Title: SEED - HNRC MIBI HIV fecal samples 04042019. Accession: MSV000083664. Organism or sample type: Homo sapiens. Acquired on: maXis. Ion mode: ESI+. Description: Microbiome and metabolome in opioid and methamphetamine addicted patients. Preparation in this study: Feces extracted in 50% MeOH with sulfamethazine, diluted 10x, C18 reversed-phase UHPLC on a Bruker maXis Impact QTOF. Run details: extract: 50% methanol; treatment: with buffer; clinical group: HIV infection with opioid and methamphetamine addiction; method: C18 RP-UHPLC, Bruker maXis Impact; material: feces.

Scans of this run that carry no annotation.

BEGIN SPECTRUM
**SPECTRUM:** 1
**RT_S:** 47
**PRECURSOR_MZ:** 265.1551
265.1544 | 73%
166.1069 | 14%
165.1022 | 100%
123.0903 | 13%
101.0590 | 5%
END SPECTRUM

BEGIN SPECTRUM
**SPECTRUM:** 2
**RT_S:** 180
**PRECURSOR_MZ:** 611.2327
611.2324 | 100%
592.2520 | 3%
591.2450 | 4%
557.2204 | 2%
263.1042 | 3%
245.1302 | 3%
235.1098 | 3%
215.1414 | 3%
182.0818 | 4%
173.1295 | 7%
136.0768 | 4%
129.1027 | 7%
END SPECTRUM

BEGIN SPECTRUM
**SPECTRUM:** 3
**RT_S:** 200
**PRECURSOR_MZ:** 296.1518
234.0744 | 82%
233.0726 | 100%
145.0176 | 74%
89.0623 | 74%
END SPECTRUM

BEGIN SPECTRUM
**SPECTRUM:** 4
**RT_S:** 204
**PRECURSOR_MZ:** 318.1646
316.1539 | 30%
196.0988 | 24%
195.0868 | 21%
189.0478 | 17%
177.1098 | 38%
150.0909 | 100%
124.0772 | 16%
89.0605 | 39%
END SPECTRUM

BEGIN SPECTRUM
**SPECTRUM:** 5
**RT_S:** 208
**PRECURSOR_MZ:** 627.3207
627.3184 | 100%
625.0345 | 18%
624.0324 | 92%
569.3172 | 7%
560.0139 | 7%
542.0041 | 10%
240.1361 | 6%
217.1372 | 9%
201.1219 | 5%
169.1333 | 9%
159.0746 | 5%
157.0623 | 5%
143.1181 | 5%
136.0750 | 6%
129.1020 | 16%
120.0831 | 11%
110.0706 | 8%
86.0971 | 18%
END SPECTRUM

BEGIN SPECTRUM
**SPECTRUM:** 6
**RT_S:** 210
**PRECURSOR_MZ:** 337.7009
315.1553 | 29%
277.0979 | 31%
251.0761 | 18%
240.1109 | 11%
233.0688 | 48%
207.0555 | 22%
196.0872 | 32%
189.0431 | 40%
177.1126 | 35%
174.0723 | 13%
164.0683 | 12%
163.0291 | 20%
161.0642 | 18%
145.0193 | 22%
133.0867 | 78%
129.1042 | 11%
120.0822 | 14%
89.0611 | 100%
END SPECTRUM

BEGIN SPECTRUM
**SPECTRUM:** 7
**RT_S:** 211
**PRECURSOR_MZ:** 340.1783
340.1796 | 100%
337.6730 | 36%
233.0707 | 18%
189.0445 | 26%
167.0918 | 18%
133.0868 | 24%
129.1015 | 57%
90.0650 | 20%
89.0604 | 68%
84.0814 | 28%
END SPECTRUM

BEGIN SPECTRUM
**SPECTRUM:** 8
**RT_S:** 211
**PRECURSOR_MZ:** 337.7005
315.6579 | 30%
233.0690 | 70%
218.0982 | 38%
207.0569 | 34%
189.0453 | 53%
177.1123 | 81%
166.0856 | 27%
164.0737 | 73%
161.0632 | 31%
133.0861 | 100%
103.0397 | 29%
89.0606 | 40%
86.0964 | 32%
END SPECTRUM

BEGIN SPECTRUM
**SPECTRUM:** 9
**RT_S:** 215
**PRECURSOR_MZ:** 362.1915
362.1902 | 100%
359.1834 | 7%
338.1660 | 7%
287.1432 | 6%
277.0977 | 6%
207.0558 | 5%
189.0478 | 10%
178.1160 | 8%
177.1137 | 9%
174.0728 | 6%
145.0164 | 7%
144.0784 | 8%
133.0877 | 35%
129.1022 | 7%
120.0830 | 7%
89.0602 | 61%
END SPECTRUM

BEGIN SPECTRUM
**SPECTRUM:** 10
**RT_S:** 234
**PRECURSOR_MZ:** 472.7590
472.7576 | 65%
470.2604 | 5%
345.1814 | 10%
221.1365 | 7%
177.1121 | 28%
155.0991 | 7%
146.0935 | 8%
144.0780 | 6%
134.0899 | 6%
133.0863 | 100%
124.0811 | 25%
111.0732 | 4%
102.0686 | 31%
90.0644 | 8%
89.0607 | 96%
87.0456 | 7%
80.0558 | 15%
73.0297 | 28%
END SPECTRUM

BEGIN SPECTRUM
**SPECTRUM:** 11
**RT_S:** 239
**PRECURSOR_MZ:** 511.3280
287.1469 | 6%
221.1393 | 15%
188.1035 | 4%
177.1126 | 50%
175.0977 | 4%
166.0903 | 13%
155.0981 | 4%
144.0776 | 19%
134.0894 | 5%
133.0863 | 100%
124.0813 | 13%
102.0687 | 9%
89.0605 | 80%
87.0456 | 6%
80.0564 | 7%
73.0300 | 5%
END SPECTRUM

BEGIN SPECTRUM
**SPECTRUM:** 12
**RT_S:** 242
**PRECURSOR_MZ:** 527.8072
525.2815 | 10%
404.1766 | 13%
348.1360 | 8%
291.0359 | 9%
287.1480 | 7%
219.1317 | 7%
199.1786 | 8%
188.1036 | 9%
177.1118 | 54%
155.1000 | 11%
144.0784 | 8%
133.0864 | 100%
129.1017 | 11%
124.0829 | 12%
102.0675 | 31%
89.0606 | 94%
87.0456 | 13%
73.0315 | 12%
END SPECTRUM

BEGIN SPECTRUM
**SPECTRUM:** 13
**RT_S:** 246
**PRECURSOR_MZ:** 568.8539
221.1393 | 8%
177.1124 | 32%
166.0903 | 10%
155.0990 | 7%
146.0929 | 6%
144.0782 | 15%
134.0933 | 5%
133.0858 | 100%
129.1038 | 6%
124.0808 | 13%
102.0679 | 18%
89.0606 | 57%
END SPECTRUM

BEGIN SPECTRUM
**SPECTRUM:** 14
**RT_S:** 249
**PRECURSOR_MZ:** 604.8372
604.8369 | 100%
601.8260 | 2%
221.1366 | 6%
188.1043 | 2%
178.1158 | 2%
177.1124 | 19%
166.0902 | 7%
155.1006 | 3%
144.0775 | 9%
134.0916 | 2%
133.0865 | 41%
131.0713 | 2%
124.0810 | 6%
102.0685 | 10%
89.0603 | 26%
87.0457 | 3%
80.0565 | 2%
73.0298 | 2%
END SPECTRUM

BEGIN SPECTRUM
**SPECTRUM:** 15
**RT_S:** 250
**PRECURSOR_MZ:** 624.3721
622.0291 | 100%
540.0073 | 11%
477.9897 | 4%
133.0865 | 5%
END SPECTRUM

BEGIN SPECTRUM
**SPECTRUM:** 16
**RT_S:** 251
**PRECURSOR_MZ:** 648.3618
648.3610 | 100%
646.3515 | 1%
645.8506 | 1%
645.3499 | 3%
567.2981 | 1%
551.2989 | 1%
331.1770 | 1%
287.1482 | 1%
265.1675 | 1%
221.1376 | 2%
210.1187 | 2%
199.0956 | 1%
188.1031 | 3%
177.1123 | 8%
166.0901 | 8%
144.0775 | 7%
133.0866 | 13%
89.0612 | 8%
END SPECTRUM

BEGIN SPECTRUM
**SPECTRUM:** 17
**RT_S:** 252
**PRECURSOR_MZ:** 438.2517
435.2196 | 11%
375.1995 | 13%
321.1229 | 14%
251.0790 | 12%
233.0700 | 19%
221.1384 | 13%
189.0414 | 10%
188.1023 | 15%
177.1118 | 68%
166.0893 | 18%
144.0779 | 46%
133.0863 | 100%
131.0674 | 13%
89.0611 | 87%
END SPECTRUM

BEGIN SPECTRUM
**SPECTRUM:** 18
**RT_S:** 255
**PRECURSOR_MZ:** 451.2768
449.2841 | 6%
437.2283 | 4%
432.3326 | 9%
431.3376 | 47%
430.3328 | 100%
277.0966 | 5%
265.1661 | 4%
221.1383 | 6%
177.1131 | 27%
154.0843 | 6%
144.0785 | 13%
133.0861 | 61%
128.0712 | 16%
124.0807 | 10%
102.0676 | 10%
89.0616 | 42%
80.0553 | 8%
73.0302 | 8%
END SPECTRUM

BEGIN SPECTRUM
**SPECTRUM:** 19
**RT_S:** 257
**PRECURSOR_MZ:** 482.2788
463.2531 | 10%
437.2321 | 17%
359.1651 | 12%
331.1660 | 18%
243.1190 | 9%
240.1090 | 8%
221.1395 | 19%
177.1135 | 60%
166.0903 | 25%
155.0975 | 12%
152.0623 | 10%
144.0763 | 46%
133.0867 | 100%
124.0844 | 11%
110.0699 | 11%
102.0696 | 10%
89.0612 | 49%
END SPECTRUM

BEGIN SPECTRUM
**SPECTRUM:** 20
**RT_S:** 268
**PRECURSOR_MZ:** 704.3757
704.3790 | 80%
644.0199 | 12%
581.3034 | 32%
580.2991 | 83%
579.2916 | 100%
537.2923 | 12%
536.2930 | 20%
508.2480 | 9%
455.2202 | 20%
454.2032 | 7%
414.2152 | 14%
383.1571 | 8%
382.1552 | 5%
343.1687 | 8%
289.1284 | 10%
129.1033 | 6%
86.0984 | 8%
84.0825 | 7%
END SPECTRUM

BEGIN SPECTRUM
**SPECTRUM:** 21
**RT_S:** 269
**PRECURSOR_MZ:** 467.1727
249.0492 | 30%
248.0558 | 15%
247.0526 | 100%
197.0623 | 6%
END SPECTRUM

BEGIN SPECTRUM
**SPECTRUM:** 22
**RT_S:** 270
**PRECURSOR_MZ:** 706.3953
706.3943 | 100%
704.3758 | 25%
644.0096 | 13%
582.3013 | 5%
581.3049 | 13%
580.2990 | 16%
579.2953 | 27%
537.2829 | 8%
536.2816 | 5%
509.2460 | 7%
508.2451 | 7%
414.2134 | 18%
383.1637 | 15%
372.2054 | 5%
344.1663 | 6%
289.1292 | 16%
129.1039 | 10%
86.0976 | 5%
END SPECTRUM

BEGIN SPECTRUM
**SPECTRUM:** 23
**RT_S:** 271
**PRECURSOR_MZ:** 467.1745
301.1559 | 20%
250.0513 | 7%
249.0495 | 34%
248.0570 | 17%
247.0522 | 100%
215.0260 | 6%
197.0610 | 6%
END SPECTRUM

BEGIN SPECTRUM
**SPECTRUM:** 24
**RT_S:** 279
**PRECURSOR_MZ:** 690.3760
690.3759 | 100%
688.3967 | 2%
173.1347 | 2%
160.0783 | 2%
133.0845 | 2%
129.1033 | 3%
110.0735 | 2%
86.0974 | 2%
END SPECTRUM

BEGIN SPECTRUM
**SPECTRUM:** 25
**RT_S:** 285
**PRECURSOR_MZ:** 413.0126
325.9628 | 22%
323.9633 | 22%
295.9897 | 5%
294.9894 | 9%
293.9895 | 71%
292.9938 | 20%
291.9931 | 100%
263.9993 | 6%
261.0031 | 7%
258.0288 | 6%
257.0251 | 36%
256.0110 | 5%
255.0014 | 23%
253.0056 | 52%
229.0282 | 13%
198.0578 | 5%
183.0701 | 18%
132.0120 | 11%
END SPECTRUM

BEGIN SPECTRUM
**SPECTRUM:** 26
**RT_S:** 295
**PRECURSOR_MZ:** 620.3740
558.0175 | 31%
541.0078 | 13%
540.0064 | 100%
477.9897 | 39%
475.9938 | 24%
455.9871 | 18%
415.9740 | 12%
413.9775 | 13%
393.9713 | 20%
353.9545 | 6%
351.9608 | 8%
331.9557 | 11%
289.9417 | 6%
144.0776 | 5%
133.0864 | 18%
124.0805 | 7%
102.0680 | 9%
89.0607 | 7%
END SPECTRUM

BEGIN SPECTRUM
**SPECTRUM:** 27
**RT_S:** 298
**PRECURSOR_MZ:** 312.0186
233.0411 | 14%
232.0364 | 26%
231.0439 | 72%
230.0366 | 100%
END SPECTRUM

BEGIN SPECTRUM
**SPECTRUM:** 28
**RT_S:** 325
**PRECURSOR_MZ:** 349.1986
349.1993 | 100%
293.1404 | 5%
121.1030 | 5%
END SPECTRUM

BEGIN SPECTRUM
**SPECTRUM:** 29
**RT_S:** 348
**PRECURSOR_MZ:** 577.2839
313.1266 | 6%
312.1301 | 13%
311.1276 | 100%
142.9389 | 24%
END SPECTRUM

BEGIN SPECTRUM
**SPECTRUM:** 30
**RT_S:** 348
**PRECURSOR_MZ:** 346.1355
341.1300 | 7%
305.1083 | 5%
190.9547 | 10%
172.9427 | 20%
154.9323 | 46%
136.9226 | 100%
END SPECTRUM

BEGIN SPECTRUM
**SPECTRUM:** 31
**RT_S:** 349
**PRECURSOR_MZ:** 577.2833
329.1352 | 4%
313.1243 | 5%
312.1293 | 17%
311.1270 | 100%
142.9391 | 27%
END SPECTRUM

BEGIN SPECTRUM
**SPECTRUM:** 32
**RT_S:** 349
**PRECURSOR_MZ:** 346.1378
323.1232 | 7%
305.1113 | 5%
225.1550 | 8%
190.9546 | 13%
172.9428 | 27%
154.9331 | 55%
138.9166 | 8%
136.9221 | 100%
END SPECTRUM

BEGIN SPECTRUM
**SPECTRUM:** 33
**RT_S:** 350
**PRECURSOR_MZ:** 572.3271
522.8058 | 7%
522.3110 | 15%
311.1270 | 100%
291.1425 | 6%
290.1513 | 15%
289.1455 | 94%
259.2064 | 5%
147.0819 | 5%
142.9395 | 22%
136.9236 | 5%
133.0869 | 7%
120.9573 | 69%
END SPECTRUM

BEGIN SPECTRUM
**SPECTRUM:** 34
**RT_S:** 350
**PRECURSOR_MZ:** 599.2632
599.2644 | 7%
329.1382 | 4%
313.1248 | 14%
312.1300 | 21%
311.1275 | 100%
142.9388 | 19%
133.0858 | 4%
END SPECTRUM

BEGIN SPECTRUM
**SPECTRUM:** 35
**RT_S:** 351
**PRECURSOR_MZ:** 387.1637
341.1307 | 20%
323.1203 | 15%
305.1092 | 16%
261.1765 | 5%
208.9662 | 4%
192.8793 | 5%
190.9542 | 16%
172.9437 | 29%
154.9330 | 70%
138.9186 | 6%
136.9222 | 100%
END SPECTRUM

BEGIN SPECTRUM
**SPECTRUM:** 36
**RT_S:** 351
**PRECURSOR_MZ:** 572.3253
522.8134 | 9%
522.3064 | 19%
359.1328 | 4%
341.1279 | 5%
329.1411 | 4%
311.1265 | 97%
310.2731 | 4%
307.1529 | 4%
291.1443 | 6%
290.1483 | 13%
289.1456 | 100%
142.9394 | 18%
133.0840 | 5%
120.9574 | 51%
89.0603 | 5%
END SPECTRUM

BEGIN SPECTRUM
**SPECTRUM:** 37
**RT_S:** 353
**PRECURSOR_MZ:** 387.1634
359.1434 | 7%
341.1327 | 20%
323.1207 | 19%
305.1101 | 15%
190.9544 | 11%
172.9438 | 29%
154.9332 | 52%
138.9191 | 4%
136.9223 | 100%
END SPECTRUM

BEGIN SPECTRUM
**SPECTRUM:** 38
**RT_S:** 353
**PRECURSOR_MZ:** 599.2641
599.2621 | 6%
329.1384 | 4%
313.1238 | 14%
312.1306 | 16%
311.1271 | 100%
142.9393 | 18%
END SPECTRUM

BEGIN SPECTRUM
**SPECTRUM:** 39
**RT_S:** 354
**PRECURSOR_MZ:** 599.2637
599.2634 | 5%
313.1257 | 12%
312.1302 | 18%
311.1266 | 100%
142.9401 | 16%
END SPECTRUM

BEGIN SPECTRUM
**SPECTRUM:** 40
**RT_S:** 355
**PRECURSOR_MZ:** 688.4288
688.4279 | 20%
294.2236 | 17%
293.2212 | 100%
END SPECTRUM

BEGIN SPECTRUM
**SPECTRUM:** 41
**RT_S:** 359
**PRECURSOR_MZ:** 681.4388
632.3716 | 5%
433.2934 | 8%
416.2852 | 29%
415.2823 | 100%
413.2683 | 13%
END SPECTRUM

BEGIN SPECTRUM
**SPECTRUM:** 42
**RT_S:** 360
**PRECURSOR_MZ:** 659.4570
659.4535 | 5%
639.3533 | 4%
610.8624 | 6%
610.3607 | 11%
581.3721 | 7%
373.2767 | 4%
358.2829 | 25%
357.2791 | 100%
355.2621 | 9%
340.2678 | 4%
339.2671 | 5%
321.2577 | 5%
311.1275 | 22%
243.2108 | 5%
221.1554 | 4%
195.1387 | 5%
161.1315 | 4%
END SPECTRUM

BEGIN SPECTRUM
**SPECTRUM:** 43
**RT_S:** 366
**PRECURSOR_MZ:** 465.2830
465.2830 | 100%
463.2635 | 4%
420.2197 | 8%
419.2180 | 42%
402.2101 | 4%
401.2062 | 8%
397.3097 | 5%
381.1899 | 4%
340.2559 | 3%
339.2533 | 3%
300.2647 | 4%
299.2620 | 9%
195.0023 | 3%
176.9935 | 3%
151.0753 | 3%
95.0909 | 3%
END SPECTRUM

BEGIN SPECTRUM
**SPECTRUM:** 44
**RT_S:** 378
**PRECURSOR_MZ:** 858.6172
758.4748 | 7%
317.1902 | 16%
316.1869 | 100%
END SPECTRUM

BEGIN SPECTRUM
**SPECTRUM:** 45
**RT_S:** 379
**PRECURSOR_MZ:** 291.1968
285.1930 | 10%
284.1899 | 100%
282.1763 | 9%
266.1785 | 85%
264.1654 | 8%
259.1610 | 29%
254.2106 | 12%
241.1487 | 26%
225.1548 | 8%
223.1366 | 29%
164.0218 | 8%
146.0146 | 16%
142.9896 | 12%
128.0031 | 9%
112.0376 | 14%
109.9898 | 8%
95.0861 | 8%
81.9965 | 10%
END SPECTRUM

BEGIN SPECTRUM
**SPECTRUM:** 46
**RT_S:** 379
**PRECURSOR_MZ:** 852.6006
759.4802 | 7%
758.4755 | 39%
757.4723 | 100%
753.5203 | 11%
752.5152 | 21%
583.3895 | 4%
582.3877 | 23%
581.3844 | 63%
399.2171 | 5%
328.1808 | 15%
316.1869 | 82%
311.1276 | 13%
310.1700 | 8%
133.0873 | 5%
END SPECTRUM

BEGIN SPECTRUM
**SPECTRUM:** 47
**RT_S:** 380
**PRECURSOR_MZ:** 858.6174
758.4763 | 11%
317.1901 | 16%
316.1868 | 100%
END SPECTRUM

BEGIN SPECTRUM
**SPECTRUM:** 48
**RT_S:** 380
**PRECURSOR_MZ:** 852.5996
759.4799 | 8%
758.4749 | 41%
757.4729 | 100%
753.5212 | 8%
752.5174 | 18%
582.3893 | 14%
581.3846 | 44%
328.1806 | 10%
316.1874 | 48%
311.1273 | 19%
310.1706 | 6%
277.2172 | 4%
133.0868 | 4%
END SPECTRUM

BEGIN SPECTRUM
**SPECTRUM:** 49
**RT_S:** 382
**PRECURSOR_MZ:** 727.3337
727.3328 | 100%
725.4144 | 1%
627.3990 | 3%
626.3954 | 2%
625.3932 | 2%
610.3840 | 1%
609.3909 | 1%
607.3805 | 1%
454.3055 | 1%
453.3064 | 1%
316.1927 | 1%
314.2784 | 2%
313.2744 | 5%
294.2046 | 1%
277.2191 | 2%
214.1538 | 1%
177.1130 | 1%
133.0857 | 1%
END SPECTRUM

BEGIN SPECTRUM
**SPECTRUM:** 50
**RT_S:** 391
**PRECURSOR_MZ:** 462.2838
462.2829 | 100%
447.2752 | 11%
149.0972 | 6%
135.0800 | 5%
END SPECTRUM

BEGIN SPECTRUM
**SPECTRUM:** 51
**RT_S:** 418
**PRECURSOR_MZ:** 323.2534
323.2528 | 100%
239.1548 | 2%
169.0804 | 2%
155.0667 | 2%
141.0482 | 3%
128.0362 | 2%
127.0339 | 15%
115.0168 | 2%
114.0253 | 4%
113.0185 | 34%
107.0873 | 2%
101.0165 | 2%
END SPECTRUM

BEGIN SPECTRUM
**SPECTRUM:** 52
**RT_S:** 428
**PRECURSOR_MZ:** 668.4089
668.4084 | 35%
667.4054 | 100%
END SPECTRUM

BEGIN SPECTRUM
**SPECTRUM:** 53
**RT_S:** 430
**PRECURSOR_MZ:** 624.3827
624.3824 | 73%
622.0309 | 100%
540.0085 | 12%
477.9907 | 4%
END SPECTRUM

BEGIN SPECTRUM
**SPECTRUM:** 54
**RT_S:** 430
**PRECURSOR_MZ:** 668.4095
668.4088 | 37%
667.4055 | 100%
END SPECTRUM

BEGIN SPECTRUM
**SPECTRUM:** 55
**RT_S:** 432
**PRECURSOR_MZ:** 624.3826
624.3831 | 22%
622.0312 | 100%
540.0089 | 11%
477.9926 | 5%
END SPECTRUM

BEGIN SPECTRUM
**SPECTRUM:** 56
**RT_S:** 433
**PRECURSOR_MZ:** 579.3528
579.3528 | 100%
241.1071 | 1%
END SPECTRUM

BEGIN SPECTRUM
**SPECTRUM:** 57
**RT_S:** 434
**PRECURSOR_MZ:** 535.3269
535.3264 | 100%
423.1993 | 1%
184.0711 | 1%
169.0487 | 1%
END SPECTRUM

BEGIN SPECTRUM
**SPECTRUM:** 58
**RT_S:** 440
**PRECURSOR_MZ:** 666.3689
666.3665 | 100%
664.4534 | 1%
663.4567 | 2%
647.4346 | 1%
608.3925 | 1%
607.3777 | 2%
277.2184 | 3%
234.1930 | 1%
233.1913 | 3%
177.1134 | 1%
165.0907 | 2%
147.0826 | 1%
133.0856 | 2%
132.0302 | 1%
END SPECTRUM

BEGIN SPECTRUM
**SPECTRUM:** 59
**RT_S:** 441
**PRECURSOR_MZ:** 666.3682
666.3669 | 100%
664.4540 | 2%
663.3994 | 3%
647.4294 | 2%
607.3851 | 3%
278.2206 | 2%
277.2180 | 7%
234.1971 | 1%
233.1919 | 4%
218.0843 | 1%
133.0890 | 2%
122.0703 | 1%
89.0640 | 2%
END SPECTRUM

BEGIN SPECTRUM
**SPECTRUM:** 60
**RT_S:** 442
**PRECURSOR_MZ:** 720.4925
720.4897 | 62%
278.2198 | 8%
277.2182 | 38%
259.2088 | 4%
234.1941 | 5%
233.1918 | 27%
233.1374 | 10%
177.1168 | 5%
165.0930 | 12%
147.0823 | 4%
145.0877 | 7%
133.0868 | 4%
121.0655 | 10%
102.0636 | 7%
101.0611 | 100%
89.0610 | 5%
87.0443 | 4%
END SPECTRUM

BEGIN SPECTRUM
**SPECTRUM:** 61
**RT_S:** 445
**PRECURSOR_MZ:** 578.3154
578.3129 | 100%
576.4139 | 6%
575.4114 | 9%
559.3809 | 2%
519.3301 | 5%
447.2637 | 2%
443.3481 | 3%
358.2784 | 3%
357.2814 | 10%
317.2056 | 2%
277.2189 | 3%
233.1953 | 4%
177.1103 | 2%
165.0942 | 4%
147.0810 | 3%
133.0912 | 4%
121.0674 | 2%
93.0700 | 2%
END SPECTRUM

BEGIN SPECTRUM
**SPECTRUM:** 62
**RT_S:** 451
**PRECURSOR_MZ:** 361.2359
361.2367 | 100%
335.1866 | 7%
END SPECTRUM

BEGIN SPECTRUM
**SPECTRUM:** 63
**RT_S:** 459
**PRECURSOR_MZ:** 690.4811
690.4810 | 31%
465.2903 | 5%
464.2849 | 24%
277.2195 | 20%
233.1910 | 14%
165.0912 | 6%
147.0797 | 6%
133.0874 | 4%
126.0238 | 8%
116.0811 | 5%
115.0762 | 100%
END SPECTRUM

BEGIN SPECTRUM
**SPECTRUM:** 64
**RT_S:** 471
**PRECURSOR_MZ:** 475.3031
475.3073 | 100%
473.3267 | 2%
405.3028 | 5%
364.1813 | 5%
363.1780 | 10%
309.1078 | 2%
308.1127 | 3%
307.1115 | 13%
252.0567 | 3%
251.0488 | 10%
160.1151 | 1%
147.1185 | 1%
END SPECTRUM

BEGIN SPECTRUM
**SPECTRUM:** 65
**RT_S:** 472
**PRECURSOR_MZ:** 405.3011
190.1337 | 100%
END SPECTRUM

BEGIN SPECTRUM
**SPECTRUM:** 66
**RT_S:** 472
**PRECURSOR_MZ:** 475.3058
475.3067 | 100%
419.2412 | 2%
406.3022 | 3%
405.3052 | 5%
364.1770 | 3%
363.1748 | 17%
308.1135 | 2%
307.1135 | 15%
252.0555 | 2%
251.0482 | 13%
165.0931 | 2%
153.0526 | 2%
END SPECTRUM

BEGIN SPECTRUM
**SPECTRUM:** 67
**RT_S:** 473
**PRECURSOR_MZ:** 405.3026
403.2903 | 22%
337.2096 | 100%
319.1978 | 52%
END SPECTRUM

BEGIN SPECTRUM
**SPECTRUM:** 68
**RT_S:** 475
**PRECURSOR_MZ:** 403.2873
403.2880 | 100%
401.2773 | 2%
319.2015 | 2%
END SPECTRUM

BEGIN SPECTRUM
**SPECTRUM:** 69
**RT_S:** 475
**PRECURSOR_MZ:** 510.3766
370.3632 | 26%
369.3567 | 100%
287.2779 | 9%
243.2143 | 13%
215.1830 | 12%
201.1661 | 10%
189.1680 | 11%
175.1516 | 20%
161.1351 | 35%
149.1350 | 11%
147.1198 | 40%
142.0288 | 92%
135.1187 | 19%
133.1039 | 9%
123.1187 | 14%
121.1035 | 8%
109.1043 | 22%
95.0879 | 11%
END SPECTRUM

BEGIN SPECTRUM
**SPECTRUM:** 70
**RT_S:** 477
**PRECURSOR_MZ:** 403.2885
403.2880 | 100%
360.2348 | 2%
343.2705 | 2%
321.2816 | 2%
319.1944 | 2%
180.1182 | 1%
113.0652 | 1%
END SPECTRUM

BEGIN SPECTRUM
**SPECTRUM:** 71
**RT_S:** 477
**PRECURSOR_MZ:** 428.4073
428.4068 | 100%
388.3938 | 3%
387.3880 | 16%
386.3844 | 51%
369.3602 | 3%
161.1348 | 3%
147.1206 | 3%
135.1194 | 3%
95.0880 | 2%
END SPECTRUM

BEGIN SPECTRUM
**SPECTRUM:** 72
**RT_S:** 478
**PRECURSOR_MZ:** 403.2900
403.2892 | 100%
378.2487 | 1%
377.2435 | 2%
360.2347 | 1%
359.2349 | 2%
343.2702 | 1%
321.2844 | 1%
210.1304 | 1%
198.1303 | 1%
189.1260 | 1%
125.0236 | 3%
109.1052 | 1%
98.9782 | 1%
95.0891 | 1%
93.0729 | 1%
END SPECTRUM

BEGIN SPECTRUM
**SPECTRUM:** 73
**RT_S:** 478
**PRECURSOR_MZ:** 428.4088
428.4082 | 100%
388.3943 | 2%
387.3891 | 17%
386.3856 | 46%
369.3604 | 3%
161.1378 | 2%
147.1212 | 3%
135.1197 | 2%
121.1025 | 2%
109.1040 | 3%
95.0875 | 2%
END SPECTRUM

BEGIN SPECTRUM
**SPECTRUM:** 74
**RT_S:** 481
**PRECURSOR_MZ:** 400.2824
377.2424 | 53%
359.2324 | 52%
322.2913 | 28%
321.2870 | 100%
303.2752 | 34%
219.1394 | 21%
210.1304 | 34%
198.1333 | 36%
189.1261 | 22%
159.1227 | 30%
135.1207 | 29%
121.1042 | 21%
113.0621 | 23%
107.0890 | 27%
98.9793 | 29%
81.0732 | 25%
81.0361 | 27%
79.0556 | 20%
END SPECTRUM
